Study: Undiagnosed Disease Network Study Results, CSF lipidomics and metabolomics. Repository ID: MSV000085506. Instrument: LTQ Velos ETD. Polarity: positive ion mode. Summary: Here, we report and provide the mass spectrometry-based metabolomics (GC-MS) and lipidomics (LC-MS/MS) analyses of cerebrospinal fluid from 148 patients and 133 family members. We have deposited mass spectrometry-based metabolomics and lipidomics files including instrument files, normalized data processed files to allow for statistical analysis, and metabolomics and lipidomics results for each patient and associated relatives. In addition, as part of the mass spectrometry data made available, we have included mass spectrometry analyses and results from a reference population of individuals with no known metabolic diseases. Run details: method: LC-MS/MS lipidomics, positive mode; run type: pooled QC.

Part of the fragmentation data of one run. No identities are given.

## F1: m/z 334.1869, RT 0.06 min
97.0510 38
99.1355 21
101.1163 36
109.1089 20
111.0569 11
113.0700 19
115.1210 23
127.0468 10
131.0216 11
149.1107 18
155.1191 11
157.0293 16
165.0514 10
167.1438 20
169.1109 27
171.1352 38
267.2390 10
271.0947 13
299.0614 17
316.0545 34
317.0698 100
334.1892 14

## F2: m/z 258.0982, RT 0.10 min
102.0913 3
111.0676 3
146.1288 2
156.1190 2
169.9991 3
171.1695 3
180.8495 1
185.9685 4
198.1258 6
199.0955 2
200.2167 3
210.9105 1
212.1099 11
213.1216 7
216.1339 4
217.0648 2
222.2569 1
223.1324 9
228.1939 2
235.1456 2
240.0644 23
241.0879 100

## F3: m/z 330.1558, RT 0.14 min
143.0078 3
167.0925 3
169.1376 8
181.1798 4
186.0909 9
197.0283 4
207.1647 10
253.1315 16
256.1307 6
258.0348 5
267.1467 4
269.8845 6
270.9989 5
272.1436 4
284.1722 6
285.1571 3
286.1235 4
287.2253 3
289.2302 3
295.1566 14
312.3087 38
313.2046 100

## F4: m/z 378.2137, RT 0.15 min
93.9654 31
97.0647 61
99.0440 92
101.0599 47
113.0608 32
115.0758 57
123.0803 34
137.0971 41
138.1078 36
142.0985 46
148.9267 32
180.1027 45
180.8973 32
266.7339 37
297.7585 30
360.1099 100
369.1287 33

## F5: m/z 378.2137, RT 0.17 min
94.9828 7
98.9600 16
101.1176 7
109.1031 8
111.0683 16
113.1187 14
115.1125 21
140.9993 7
157.1187 15
231.1311 13
248.1380 14
257.2227 9
293.0132 10
296.9957 15
307.2104 9
315.2510 15
318.0339 20
320.9166 11
336.9976 10
343.1081 11
360.2270 100
361.1293 80

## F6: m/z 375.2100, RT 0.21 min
255.1491 9
271.0749 10
273.1754 10
277.2749 8
287.1389 7
290.1309 13
298.0804 7
301.1379 15
311.1079 10
312.0944 11
314.9928 42
317.1455 20
319.1145 19
322.1540 8
329.2341 9
331.0151 27
334.1066 10
339.2421 11
347.2192 10
357.1382 100
358.2280 63
359.2895 8

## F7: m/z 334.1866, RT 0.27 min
96.9943 35
99.0536 13
101.0481 29
109.1131 21
111.0421 15
113.0465 19
115.1023 26
149.0407 20
155.0557 9
157.0502 22
167.0879 14
169.1299 28
171.1097 39
204.2408 8
225.2209 9
257.2157 11
267.1750 11
271.1440 9
274.9910 10
299.2218 12
316.1981 29
317.1200 100

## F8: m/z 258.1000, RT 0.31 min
113.1384 3
127.1360 4
137.1018 3
162.1723 1
170.1387 1
174.1688 2
178.1148 3
185.0031 4
186.1152 2
195.1793 4
196.9925 4
201.0406 3
209.1525 1
212.1896 4
213.2208 13
223.2221 9
239.2188 4
240.1397 20
241.1623 100

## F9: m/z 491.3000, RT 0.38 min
123.0808 39
148.0599 31
172.8965 37
189.1264 28
255.1232 34
255.8707 29
329.8679 27
351.1042 30
361.9447 31
364.7054 26
371.1643 44
435.1253 100
443.8312 24

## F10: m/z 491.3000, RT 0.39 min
283.0918 9
351.1626 9
359.1384 11
371.1902 23
377.2692 11
393.1466 19
397.0013 17
403.3141 32
407.1533 11
415.0963 9
417.3052 13
429.2110 11
431.1561 41
432.1125 11
433.2564 28
435.2143 24
445.3067 20
447.1304 20
455.2862 27
456.2824 33
473.1337 100
474.1830 84

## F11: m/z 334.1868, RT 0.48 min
99.0064 20
101.0961 37
109.1475 22
111.1233 10
113.0585 25
115.0899 21
123.1252 18
131.0859 10
139.0620 10
141.1173 17
142.9963 9
149.0516 21
155.1645 11
157.0576 11
167.1027 26
169.1185 30
171.0602 45
271.1438 10
274.1238 10
299.0499 26
316.0659 31
317.1154 100

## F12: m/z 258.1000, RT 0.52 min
72.0698 1
112.0347 1
122.0206 1
123.0451 2
154.9375 2
158.1009 1
167.1796 1
185.1758 1
186.1692 3
188.0855 3
195.9854 1
197.8974 2
199.1013 2
212.1063 2
213.0870 6
214.2122 4
216.0936 2
221.1759 1
223.0782 14
232.9499 1
239.2147 3
241.1082 100

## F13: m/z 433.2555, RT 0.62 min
127.0329 24
211.0680 16
275.1218 11
288.8901 17
291.3085 9
301.2319 9
313.0551 11
318.8073 9
320.9367 57
322.9177 34
345.1287 24
348.9112 8
359.1566 8
361.0708 8
373.0104 47
375.1064 24
376.1049 7
389.0352 13
397.0103 10
398.0505 13
415.1843 100
416.1996 83

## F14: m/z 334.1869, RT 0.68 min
97.0542 30
99.1380 18
101.0749 31
109.0566 21
111.0664 17
113.0769 19
115.1187 22
121.1251 8
123.1485 13
127.0911 8
131.1515 13
149.0741 24
155.1365 13
157.1575 13
167.1837 15
169.0971 20
171.0367 26
204.1869 11
257.1831 9
299.2073 14
316.3015 35
317.1541 100

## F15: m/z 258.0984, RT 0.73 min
121.9786 2
128.0177 2
139.9638 1
155.1031 5
170.1170 2
173.2237 1
177.1601 3
180.0436 1
181.1529 1
186.0290 2
199.0993 4
200.0705 3
212.1838 4
213.1063 7
217.1125 3
222.1193 5
223.2107 14
226.1762 1
240.1148 26
241.1112 100
242.1247 4

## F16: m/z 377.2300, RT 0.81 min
125.1468 6
149.1555 6
183.1159 5
193.2185 5
223.1319 5
239.2429 5
249.1104 9
261.1308 5
265.0582 5
277.2946 5
287.2572 10
288.9447 11
295.1315 12
303.2194 8
315.1745 7
317.0432 48
319.1872 26
333.1286 6
335.3191 9
342.3133 5
359.1056 100
360.2228 22

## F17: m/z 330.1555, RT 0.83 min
137.1407 3
145.1057 4
169.2165 4
178.0346 4
183.0972 5
184.1023 3
185.9814 10
213.1914 3
221.1120 3
245.0458 3
253.0792 10
255.1020 3
257.0127 4
258.1787 3
266.9754 12
270.1487 11
272.2398 4
284.1899 3
285.2301 4
295.2056 13
312.2314 18
313.1786 100

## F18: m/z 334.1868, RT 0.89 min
97.0317 37
99.1104 23
101.0571 37
109.0842 21
111.0856 11
113.0912 22
115.1113 22
121.1180 9
122.9893 16
125.1443 8
131.0389 12
141.0550 8
148.9853 26
155.0591 13
157.0547 19
167.0338 23
169.1280 23
171.1549 39
257.1214 8
299.0627 23
316.1674 35
317.1143 100

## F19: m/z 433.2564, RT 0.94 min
123.1232 11
127.1504 14
141.1826 10
209.0353 12
211.1698 12
227.0879 9
271.1377 10
275.1761 21
289.1863 35
299.1536 12
320.9505 30
322.7430 32
345.2702 25
373.0442 44
375.1260 30
387.2414 14
389.2388 15
397.0514 10
398.2497 23
415.2520 80
416.1913 100
423.3036 8

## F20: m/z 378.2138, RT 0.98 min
95.0529 14
97.1054 28
109.1253 12
111.1400 11
115.0725 28
123.0881 26
139.1039 13
141.1475 14
155.1422 12
157.1587 37
171.1871 12
224.2060 11
248.3068 30
315.0849 13
317.1938 16
318.1094 27
319.1223 14
320.2067 17
327.2003 16
343.2055 44
360.1745 100
361.2392 95

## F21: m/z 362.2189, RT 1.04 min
97.0552 10
99.0759 18
101.0731 5
109.0921 6
111.1419 5
113.1196 15
115.0973 7
122.9112 4
125.0466 4
136.9813 5
157.1682 14
232.1442 4
299.2123 5
302.1022 6
303.0647 7
304.0680 5
304.9969 7
319.0160 4
326.3432 5
327.1971 15
344.2552 22
345.1403 100

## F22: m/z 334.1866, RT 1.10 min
95.1322 10
97.0851 36
99.1247 21
101.1301 46
109.1213 20
111.0504 15
113.0064 34
115.0686 29
123.1088 15
125.1031 9
149.1455 20
155.1521 11
157.0198 18
167.1137 24
169.1181 30
171.0749 39
204.1438 14
257.1621 16
271.1873 8
299.1276 26
316.1697 33
317.1078 100

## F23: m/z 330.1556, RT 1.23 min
145.1490 5
167.0508 5
169.1595 10
183.0623 6
186.1137 16
207.2119 19
235.1660 5
253.1969 27
255.2287 7
256.1773 5
267.2756 15
270.1644 12
271.1177 6
272.2197 6
284.1030 9
286.1245 7
287.0557 4
288.1608 4
295.1921 11
311.3023 4
312.2003 35
313.2226 100

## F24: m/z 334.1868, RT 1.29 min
97.0307 34
99.0853 19
101.0465 40
109.1494 16
113.0381 25
115.0458 29
123.0800 13
125.1631 9
131.1228 9
141.0545 13
149.1123 24
155.1630 11
157.1609 16
167.1605 19
169.1905 24
171.1263 48
204.1788 11
256.8914 12
267.2223 9
299.1680 15
316.0880 32
317.1055 100

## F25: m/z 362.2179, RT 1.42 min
97.1033 8
99.1141 11
101.1136 5
109.0622 6
113.0472 14
123.0916 6
141.1739 5
157.0826 10
215.1481 6
271.0531 6
273.2149 4
277.0661 7
285.0447 8
295.2682 4
298.9371 8
301.9544 11
303.0717 11
319.1559 7
327.1389 12
334.1466 4
344.1331 19
345.1071 100

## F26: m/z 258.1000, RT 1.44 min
150.9447 1
157.8971 1
159.0066 1
167.2110 2
186.0513 1
194.1679 4
197.1561 3
198.1753 2
199.1076 4
200.1160 2
210.1129 1
212.1730 3
213.0954 6
214.0816 3
222.0400 1
223.1363 11
224.2006 2
228.8212 2
230.0931 7
240.1377 20
241.1138 100

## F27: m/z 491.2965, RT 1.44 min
97.0644 65
100.0243 53
106.0251 60
117.9278 61
123.0806 73
153.0936 57
164.9219 79
251.1796 62
302.2675 61
312.1795 64
371.1662 100
435.1263 97
436.8658 67

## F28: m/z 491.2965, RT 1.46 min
261.1170 17
361.1642 19
371.2277 28
391.2172 24
393.0909 24
403.1789 52
407.0370 18
415.1945 28
417.1819 25
429.2729 30
431.1962 66
433.1887 59
435.1909 44
445.2949 17
447.1734 39
448.2284 22
455.1676 31
456.1357 25
457.3033 17
472.5425 39
473.2870 100
474.2629 63

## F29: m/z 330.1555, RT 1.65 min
169.1602 6
183.1779 3
184.0566 3
185.1429 3
186.2363 13
198.1650 4
207.1674 7
249.1798 4
253.1332 13
255.1017 5
256.2210 4
266.1593 4
267.1508 7
269.7333 4
270.8291 8
272.0049 4
284.1322 5
285.2247 8
295.2157 8
302.0775 5
312.1260 18
313.1123 100

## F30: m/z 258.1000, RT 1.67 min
172.1048 2
174.0643 2
180.1363 2
184.0626 2
185.1284 2
186.0965 3
196.2117 1
199.2150 2
200.1301 2
205.1020 4
212.2122 2
213.1521 9
214.2525 3
215.1434 3
216.2732 3
217.0647 2
222.2145 5
223.1870 6
230.1140 2
239.2166 2
240.1158 19
241.1295 100
